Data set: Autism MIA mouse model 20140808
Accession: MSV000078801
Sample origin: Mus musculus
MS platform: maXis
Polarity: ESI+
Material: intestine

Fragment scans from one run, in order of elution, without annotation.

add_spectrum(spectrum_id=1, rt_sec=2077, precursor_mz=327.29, peaks=[(101.04, 486), (144.11, 380), (152.50, 380), (157.54, 380), (163.57, 389), (168.11, 460), (227.12, 424), (231.44, 424), (240.11, 442), (240.13, 380), (268.65, 371), (269.13, 389), (275.12, 389), (280.72, 469), (284.13, 416), (286.14, 477), (293.15, 539), (293.64, 371), (299.14, 380), (300.14, 999), (312.28, 433), (325.66, 469)])

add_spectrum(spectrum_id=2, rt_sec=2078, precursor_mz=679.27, peaks=[(147.17, 255), (180.95, 255), (186.11, 275), (192.99, 275), (226.97, 295), (257.48, 260), (303.11, 604), (309.12, 999), (310.13, 524), (310.17, 255), (313.59, 280), (320.74, 280), (321.12, 415), (322.12, 290), (332.20, 330), (381.14, 400), (393.14, 355), (394.15, 330), (422.20, 270), (489.30, 270), (559.77, 340), (679.27, 345)])

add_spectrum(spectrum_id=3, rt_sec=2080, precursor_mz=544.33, peaks=[(57.44, 333), (104.11, 276), (105.11, 287), (132.18, 276), (133.03, 264), (146.49, 264), (146.98, 270), (182.02, 276), (184.07, 999), (385.09, 264), (405.80, 276), (419.24, 264), (484.63, 333), (485.27, 293), (498.50, 769), (507.49, 718), (508.49, 339), (520.30, 287), (525.14, 270), (542.23, 293), (544.27, 787), (544.34, 856)])

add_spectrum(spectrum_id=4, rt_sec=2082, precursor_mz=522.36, peaks=[(53.71, 90), (99.43, 88), (102.67, 92), (104.11, 164), (125.00, 140), (148.00, 179), (157.07, 100), (166.07, 92), (168.54, 94), (184.07, 999), (186.01, 88), (197.98, 98), (204.06, 90), (324.89, 101), (463.23, 125), (486.25, 103), (504.28, 205), (507.49, 217), (519.33, 103), (519.82, 107), (522.35, 789), (522.41, 155)])

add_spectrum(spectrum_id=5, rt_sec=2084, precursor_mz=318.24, peaks=[(151.85, 50), (230.93, 275), (235.98, 266), (245.05, 366), (257.53, 333), (261.68, 50), (270.22, 233), (271.10, 166), (276.93, 283), (278.01, 441), (283.24, 283), (284.19, 450), (286.39, 325), (316.23, 341), (316.31, 350), (318.23, 999)])

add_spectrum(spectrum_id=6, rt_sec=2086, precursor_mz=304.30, peaks=[(75.46, 417), (91.05, 267), (108.52, 301), (115.24, 294), (140.88, 260), (192.93, 233), (195.79, 342), (210.11, 493), (214.97, 322), (221.99, 226), (236.17, 370), (236.94, 260), (242.18, 253), (257.92, 329), (271.09, 356), (281.22, 274), (287.15, 274), (289.64, 233), (296.65, 274), (302.15, 356), (302.20, 233), (304.30, 999)])

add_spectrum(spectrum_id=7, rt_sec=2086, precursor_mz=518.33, peaks=[(60.24, 430), (104.11, 473), (114.98, 548), (125.00, 569), (134.84, 526), (175.97, 419), (184.08, 999), (199.63, 569), (230.16, 494), (339.29, 655), (380.29, 408), (416.83, 483), (417.22, 526), (436.72, 516), (456.76, 548), (459.25, 419), (464.27, 398), (487.81, 580), (499.02, 494), (504.28, 859), (507.51, 430), (518.29, 666)])

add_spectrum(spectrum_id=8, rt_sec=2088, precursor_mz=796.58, peaks=[(60.56, 504), (123.11, 405), (131.08, 369), (133.09, 333), (135.00, 333), (152.15, 396), (161.13, 405), (184.07, 351), (262.25, 405), (267.29, 360), (268.28, 387), (314.29, 369), (583.41, 360), (653.57, 468), (655.55, 369), (655.59, 396), (658.59, 396), (716.71, 378), (726.99, 414), (794.50, 351), (796.57, 999), (796.62, 630)])

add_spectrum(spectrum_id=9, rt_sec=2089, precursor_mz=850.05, peaks=[(184.08, 830), (267.26, 339), (442.23, 330), (476.35, 330), (487.25, 294), (606.37, 375), (634.74, 401), (693.68, 321), (744.59, 303), (747.70, 455), (781.61, 464), (784.55, 357), (794.82, 401), (798.98, 375), (807.99, 410), (808.01, 473), (821.23, 348), (839.42, 303), (847.51, 384), (848.39, 312), (848.53, 303), (850.05, 999)])

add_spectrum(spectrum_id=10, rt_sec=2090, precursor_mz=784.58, peaks=[(90.52, 134), (124.97, 176), (125.00, 160), (134.28, 183), (146.98, 180), (147.11, 150), (167.18, 196), (184.07, 999), (184.10, 189), (226.91, 147), (311.27, 163), (500.84, 140), (559.76, 134), (601.58, 153), (613.28, 127), (663.27, 170), (718.17, 131), (723.50, 131), (737.38, 134), (782.51, 127), (782.94, 160), (784.57, 176)])

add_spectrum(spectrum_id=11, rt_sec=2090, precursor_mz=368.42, peaks=[(113.87, 88), (174.96, 81), (184.07, 88), (194.15, 81), (232.88, 75), (245.01, 84), (266.06, 119), (273.06, 77), (286.13, 128), (289.89, 75), (321.03, 88), (323.25, 92), (325.10, 103), (331.06, 73), (332.30, 90), (336.30, 84), (359.64, 145), (366.17, 73), (366.90, 101), (368.43, 999), (368.47, 103), (368.70, 86)])

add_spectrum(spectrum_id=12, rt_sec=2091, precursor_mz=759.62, peaks=[(50.64, 215), (75.58, 201), (98.17, 205), (104.08, 243), (125.01, 252), (127.75, 215), (135.12, 182), (184.07, 999), (185.08, 299), (204.09, 187), (205.15, 224), (304.64, 219), (336.53, 219), (355.29, 187), (365.12, 173), (426.74, 168), (453.31, 201), (636.69, 173), (661.43, 182), (680.71, 173), (757.49, 177), (759.62, 280)])
